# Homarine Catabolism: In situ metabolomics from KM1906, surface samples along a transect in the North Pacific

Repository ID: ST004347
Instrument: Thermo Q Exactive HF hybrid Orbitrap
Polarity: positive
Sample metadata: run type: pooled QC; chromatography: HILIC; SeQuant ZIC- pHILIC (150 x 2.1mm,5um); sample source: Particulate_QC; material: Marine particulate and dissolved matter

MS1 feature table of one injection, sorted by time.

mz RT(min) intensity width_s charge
127.140 8.55 5.5e4 21 -
121.378 8.55 3.6e4 6 -
95.050 8.57 8.3e4 5 -
312.192 8.57 7.9e4 25 -
183.063 8.57 6.8e4 21 -
146.092 8.57 6.6e4 13 -
226.053 8.57 6.2e4 41 -
343.154 8.57 5.4e4 32 -
144.138 8.57 4.2e4 34 -
804.961 8.58 8.6e4 21 -
279.159 8.58 8.6e4 24 -
216.096 8.58 7.2e4 18 -
136.062 8.58 5.6e4 21 -
166.058 8.58 5.1e4 14 -
106.009 8.58 4.8e4 15 -
199.169 8.58 4.4e4 21 -
61.011 8.60 7.0e4 15 -
129.102 8.60 7.0e4 20 -
213.094 8.60 5.0e4 21 -
159.149 8.60 4.4e4 43 -
180.159 8.61 7.7e4 23 -
120.687 8.61 5.9e4 9 -
116.985 8.61 5.6e4 12 -
168.102 8.61 5.4e4 15 -
198.965 8.61 3.8e4 10 -
435.004 8.61 3.4e4 24 -
382.000 8.63 1.0e5 39 -
124.898 8.63 6.4e4 40 -
186.028 8.63 6.2e4 18 -
77.043 8.63 5.9e4 13 -
170.048 8.63 4.9e4 34 -
121.379 8.63 4.6e4 5 -
144.077 8.63 4.5e4 17 -
196.081 8.63 4.0e4 4 -
110.060 8.63 3.5e4 14 -
166.072 8.64 6.1e4 8 -
765.006 8.64 5.7e4 43 -
141.139 8.64 5.6e4 15 -
142.080 8.64 5.6e4 21 -
348.170 8.64 4.3e4 13 -
189.114 8.64 3.5e4 27 -
149.043 8.66 1.0e5 12 -
543.007 8.66 1.0e5 33 -
234.116 8.66 5.9e4 13 -
541.010 8.66 5.7e4 43 -
216.080 8.66 5.0e4 12 -
111.056 8.66 4.4e4 14 -
252.144 8.66 4.2e4 20 -
262.145 8.66 4.2e4 10 -
234.185 8.66 4.1e4 25 -
105.034 8.66 3.8e4 13 -
104.107 8.66 3.2e4 11 -
167.054 8.67 2.2e5 13 -
94.546 8.67 1.8e5 18 -
222.991 8.67 7.2e4 13 -
139.058 8.67 3.1e4 6 -
148.051 8.69 1.2e5 13 -
171.077 8.69 8.1e4 18 -
174.096 8.69 7.8e4 8 -
95.050 8.69 6.8e4 12 -
488.007 8.69 6.8e4 35 -
758.015 8.69 6.6e4 14 -
193.002 8.69 4.9e4 7 -
144.066 8.69 4.5e4 15 -
85.029 8.69 4.1e4 13 -
490.004 8.70 9.5e4 35 -
492.001 8.70 6.9e4 26 -
222.134 8.70 6.6e4 12 -
392.288 8.70 5.0e4 28 -
229.199 8.70 4.1e4 17 -
244.118 8.70 3.7e4 16 -
275.091 8.70 3.5e4 19 -
164.136 8.70 3.0e4 16 -
124.006 8.72 4.9e4 34 -
437.001 8.72 4.8e4 27 -
198.149 8.72 3.0e4 9 -
125.071 8.73 1.7e5 59 -
89.060 8.73 3.6e4 16 -
753.023 8.75 2.1e5 39 -
763.008 8.75 1.6e5 41 -
545.004 8.75 8.5e4 30 -
391.961 8.75 6.4e4 42 -
760.012 8.75 5.4e4 16 -
368.425 8.75 4.9e4 36 -
172.097 8.75 4.1e4 14 -
229.073 8.75 3.7e4 7 -
130.086 8.76 2.1e5 16 -
383.997 8.76 1.1e5 41 -
233.112 8.76 5.4e4 36 -
191.074 8.79 6.2e4 15 -
95.086 8.79 3.7e4 25 -
226.119 8.81 3.2e4 8 -
81.045 8.82 1.3e5 99 -
84.081 8.82 4.6e4 25 -
198.185 8.82 3.2e4 15 -
116.985 8.84 4.4e4 17 -
303.155 8.84 3.8e4 12 -
288.203 8.87 1.2e5 27 -
169.061 8.87 1.1e5 14 -
95.049 8.87 6.7e4 4 -
227.262 8.87 4.9e4 14 -
328.997 8.87 3.5e4 14 -
156.102 8.89 4.9e4 24 -
123.056 8.89 3.6e4 20 -
239.095 8.89 3.1e4 10 -
172.153 8.89 3.0e4 14 -
229.138 8.90 6.6e4 16 -
312.987 8.90 4.8e4 45 -
186.113 8.90 4.4e4 17 -
178.986 8.90 3.2e4 17 -
162.076 8.90 3.2e4 9 -
154.134 8.92 1.4e5 14 -
574.035 8.92 7.5e4 8 -
67.042 8.92 3.7e4 33 -
111.056 8.93 3.0e4 13 -
341.009 8.95 3.1e4 7 -
95.061 8.96 1.1e5 36 -
734.044 8.96 8.0e4 20 -
738.037 8.96 5.9e4 29 -
165.071 8.96 5.1e4 27 -
547.002 8.96 4.6e4 24 -
416.557 8.96 4.1e4 7 -
555.555 8.96 3.9e4 6 -
220.993 8.96 3.7e4 19 -
313.546 8.96 3.5e4 9 -
139.050 8.98 2.1e5 9 -
575.034 8.98 9.3e4 30 -
97.017 8.98 6.1e4 28 -
109.102 8.98 3.2e4 23 -
195.122 8.98 3.2e4 31 -
329.280 8.98 3.1e4 17 -
735.042 8.99 1.1e5 21 1
169.028 8.99 9.9e4 57 -
95.050 8.99 7.8e4 8 -
199.127 8.99 7.1e4 14 -
577.031 8.99 6.1e4 24 -
156.033 8.99 5.3e4 33 -
160.133 8.99 4.5e4 21 -
551.561 8.99 4.2e4 7 -
174.988 8.99 4.0e4 18 -
127.050 8.99 3.3e4 9 -
576.032 9.01 8.2e4 26 -
196.064 9.01 6.1e4 14 -
733.045 9.01 5.0e4 13 -
209.043 9.01 4.8e4 17 -
224.095 9.02 5.7e4 19 -
236.113 9.02 5.0e4 37 -
101.071 9.02 3.6e4 27 -
128.071 9.02 3.5e4 10 -
204.160 9.04 6.7e4 17 -
150.027 9.04 4.9e4 37 -
526.557 9.04 4.1e4 4 -
310.140 9.04 3.7e4 16 -
188.128 9.04 3.1e4 11 -
196.080 9.04 2.9e4 16 -
110.084 9.05 8.8e4 13 -
156.079 9.07 2.0e5 14 -
109.076 9.07 1.3e5 16 -
380.003 9.07 5.0e4 30 -
84.045 9.07 3.4e4 8 -
95.049 9.08 7.2e4 7 -
96.056 9.08 4.1e4 15 -
171.084 9.10 4.3e4 37 -
112.095 9.10 3.6e4 19 -
90.526 9.10 3.6e4 20 -
121.102 9.11 2.2e5 14 -
170.118 9.11 1.1e5 17 -
240.109 9.11 8.6e4 14 -
192.123 9.11 6.9e4 19 -
299.160 9.13 1.9e5 23 -
223.063 9.13 9.6e4 12 -
227.259 9.13 6.7e4 24 -
366.051 9.13 6.5e4 11 -
118.123 9.13 4.6e4 40 -
204.054 9.13 4.5e4 23 -
122.097 9.13 4.2e4 28 -
579.560 9.13 3.6e4 6 -
601.019 9.13 3.3e4 7 -
172.072 9.13 2.9e4 5 -
117.068 9.14 4.6e4 14 -
146.118 9.14 4.6e4 15 -
160.023 9.14 3.7e4 8 -
313.983 9.16 1.8e5 65 -
145.050 9.16 9.0e4 10 -
200.044 9.16 3.6e4 33 -
76.103 9.17 8.8e4 11 -
196.097 9.17 8.6e4 15 -
95.050 9.17 8.5e4 8 -
244.118 9.17 3.1e4 7 -
578.030 9.17 3.0e4 13 -
289.084 9.19 2.4e5 15 1
157.042 9.19 2.1e5 14 -
408.175 9.19 6.6e4 20 -
215.043 9.19 3.8e4 14 -
194.118 9.21 2.0e5 203 -
94.546 9.21 1.9e5 31 -
225.079 9.21 6.8e4 15 -
176.128 9.21 5.8e4 16 -
343.154 9.21 4.1e4 12 -
170.092 9.21 4.1e4 25 -
288.289 9.21 3.7e4 8 -
193.002 9.21 3.6e4 13 -
252.144 9.22 5.5e4 23 -
422.548 9.22 4.6e4 9 -
135.030 9.22 4.4e4 8 -
172.007 9.22 4.0e4 20 -
85.077 9.24 8.9e4 82 -
199.169 9.24 3.1e4 39 -
178.123 9.24 3.1e4 14 -
153.060 9.25 6.3e4 15 -
190.050 9.25 4.1e4 13 -
125.090 9.27 4.0e4 51 -
64.017 9.27 3.5e4 27 -
219.960 9.27 3.4e4 10 -
184.133 9.28 8.9e4 16 -
154.072 9.28 7.6e4 13 -
245.059 9.28 6.2e4 14 -
156.102 9.28 4.7e4 16 -
187.108 9.28 3.7e4 13 -
469.560 9.30 3.9e4 5 -
504.013 9.30 3.4e4 16 -
172.097 9.30 3.0e4 13 -
95.049 9.31 6.8e4 4 -
244.095 9.31 5.3e4 17 -
258.109 9.31 4.2e4 16 -
198.089 9.33 2.2e5 15 -
186.113 9.33 1.4e5 19 -
527.556 9.33 5.9e4 12 -
99.056 9.33 5.3e4 72 -
186.028 9.33 3.8e4 7 -
227.114 9.33 3.3e4 5 -
146.081 9.34 1.6e5 48 -
234.134 9.34 5.4e4 23 -
146.092 9.34 3.3e4 14 -
144.138 9.34 3.2e4 8 -
146.064 9.34 3.1e4 12 -
341.009 9.34 3.0e4 11 -
228.232 9.37 3.9e4 15 -
94.546 9.39 1.7e5 13 -
314.544 9.42 5.5e4 27 -
84.064 9.42 5.1e4 43 -
123.044 9.43 7.6e4 24 -
183.085 9.43 6.5e4 35 -
143.154 9.43 5.7e4 70 -
120.056 9.43 5.2e4 6 -
550.563 9.43 5.0e4 14 -
99.045 9.43 3.9e4 6 -
110.072 9.43 3.5e4 10 -
112.062 9.45 1.6e5 11 -
95.050 9.45 9.8e4 10 -
157.097 9.45 8.5e4 16 -
96.045 9.45 6.4e4 29 -
422.548 9.45 5.9e4 10 -
741.566 9.45 5.5e4 15 -
96.056 9.45 5.1e4 21 -
91.042 9.45 3.8e4 13 -
145.105 9.47 7.0e4 15 -
528.554 9.47 6.7e4 6 -
90.526 9.47 4.6e4 7 -
177.058 9.48 2.2e5 9 -
592.204 9.48 5.3e4 5 -
725.050 9.48 4.7e4 11 -
155.154 9.48 4.2e4 11 -
200.044 9.48 3.8e4 13 -
187.144 9.48 3.2e4 35 -
172.133 9.50 8.7e4 13 -
227.259 9.50 7.3e4 11 -
219.960 9.50 4.2e4 6 -
336.326 9.50 3.9e4 6 -
136.076 9.51 2.0e5 36 -
270.148 9.51 4.5e4 9 -
737.572 9.51 4.5e4 11 -
178.123 9.51 3.8e4 12 -
134.081 9.53 1.8e5 42 -
155.010 9.53 1.3e5 18 -
212.074 9.53 1.1e5 17 -
95.050 9.53 9.3e4 10 -
296.606 9.53 7.0e4 23 -
259.129 9.53 6.5e4 15 -
661.062 9.53 5.1e4 9 -
77.039 9.53 4.8e4 18 -
199.181 9.53 4.7e4 11 -
469.561 9.53 4.5e4 9 -
234.041 9.53 4.3e4 33 -
177.058 9.54 1.8e5 5 -
165.055 9.54 1.4e5 27 -
313.054 9.54 6.2e4 10 -
724.013 9.54 5.7e4 9 -
204.087 9.54 3.8e4 8 -
111.056 9.54 3.3e4 8 -
160.133 9.56 1.8e5 11 -
659.065 9.56 7.9e4 17 -
182.094 9.56 7.4e4 16 -
200.962 9.56 5.6e4 29 -
685.567 9.56 4.5e4 11 -
84.081 9.56 3.4e4 14 -
94.546 9.57 2.2e5 27 -
556.555 9.57 5.5e4 13 -
90.061 9.57 5.0e4 18 -
271.129 9.57 4.8e4 7 -
606.561 9.57 4.6e4 15 -
176.092 9.59 1.9e5 12 -
718.023 9.59 1.6e5 89 -
716.025 9.59 1.5e5 130 -
93.055 9.59 1.2e5 13 -
581.558 9.59 6.9e4 10 -
294.181 9.59 5.5e4 17 -
159.030 9.59 5.2e4 38 -
177.087 9.59 4.8e4 8 -
277.089 9.59 4.8e4 8 -
118.123 9.59 4.7e4 21 -
613.052 9.59 4.6e4 4 -
291.038 9.59 4.0e4 8 -
269.977 9.59 3.4e4 9 -
134.106 9.60 2.3e5 14 -
98.985 9.60 1.2e5 16 -
91.055 9.60 1.1e5 129 -
105.045 9.60 8.7e4 15 -
872.075 9.60 7.7e4 8 -
226.053 9.60 6.5e4 18 -
85.029 9.60 6.0e4 13 -
496.061 9.60 4.6e4 8 -
290.269 9.60 4.0e4 9 -
97.029 9.60 3.6e4 10 -
184.108 9.62 8.1e4 19 -
523.562 9.62 6.6e4 19 -
119.049 9.62 6.1e4 21 -
135.047 9.63 1.9e5 3 -
260.197 9.63 1.2e5 13 -
288.203 9.63 1.0e5 18 -
180.102 9.63 8.4e4 15 -
99.056 9.63 4.3e4 5 -
504.048 9.63 4.3e4 5 -
147.113 9.65 9.5e4 20 -
132.497 9.65 7.2e4 13 -
131.709 9.65 5.3e4 14 -
229.155 9.65 5.2e4 8 -
91.042 9.65 3.4e4 12 -
151.042 9.66 2.0e5 16 -
133.099 9.66 2.0e5 15 -
742.566 9.66 5.4e4 9 -
147.044 9.66 4.5e4 27 -
130.159 9.68 1.3e5 35 -
740.568 9.68 9.5e4 4 -
577.563 9.68 7.8e4 14 -
191.111 9.68 4.8e4 13 -
280.165 9.68 4.2e4 10 -
601.019 9.68 3.7e4 7 -
184.968 9.68 3.1e4 6 -
367.094 9.69 6.6e4 14 -
84.064 9.69 5.0e4 7 -
69.045 9.69 4.2e4 5 -
261.145 9.71 8.2e4 31 -
277.199 9.71 7.0e4 18 -
131.118 9.71 6.2e4 14 -
185.980 9.71 4.1e4 8 -
75.056 9.72 2.2e5 26 -
821.070 9.72 6.7e4 16 -
172.116 9.72 5.9e4 6 -
368.546 9.72 5.6e4 26 -
141.139 9.72 4.3e4 5 -
148.043 9.74 9.3e4 16 -
556.555 9.74 5.3e4 8 -
177.087 9.74 4.4e4 14 -
270.148 9.75 4.6e4 9 -
661.061 9.77 9.0e4 22 -
714.030 9.77 8.3e4 28 -
143.154 9.77 6.2e4 14 -
528.554 9.77 5.7e4 11 -
504.013 9.77 4.1e4 7 -
71.038 9.79 1.7e5 19 -
95.050 9.79 8.6e4 13 -
174.988 9.79 6.5e4 26 -
717.562 9.79 4.8e4 6 -
159.030 9.79 4.4e4 9 -
872.077 9.80 8.1e4 8 -
223.096 9.80 7.9e4 15 -
761.026 9.80 5.0e4 16 -
200.002 9.80 3.6e4 7 -
218.114 9.82 9.6e4 23 -
217.089 9.82 5.8e4 35 -
724.013 9.82 5.7e4 7 -
685.567 9.82 5.5e4 11 -
286.044 9.82 5.4e4 12 -
102.034 9.83 1.8e5 30 -
725.050 9.83 5.5e4 13 -
657.067 9.83 4.3e4 14 -
127.073 9.83 3.9e4 4 -
345.003 9.85 6.4e4 51 -
170.027 9.85 6.2e4 15 -
256.082 9.85 6.0e4 18 -
469.560 9.85 5.6e4 13 -
246.181 9.85 5.4e4 9 -
226.053 9.85 5.2e4 8 -
200.962 9.85 4.6e4 13 -
186.028 9.85 4.2e4 11 -
225.090 9.86 1.1e5 12 -
90.526 9.86 4.2e4 7 -
161.092 9.88 1.5e5 18 -
523.562 9.88 6.2e4 15 -
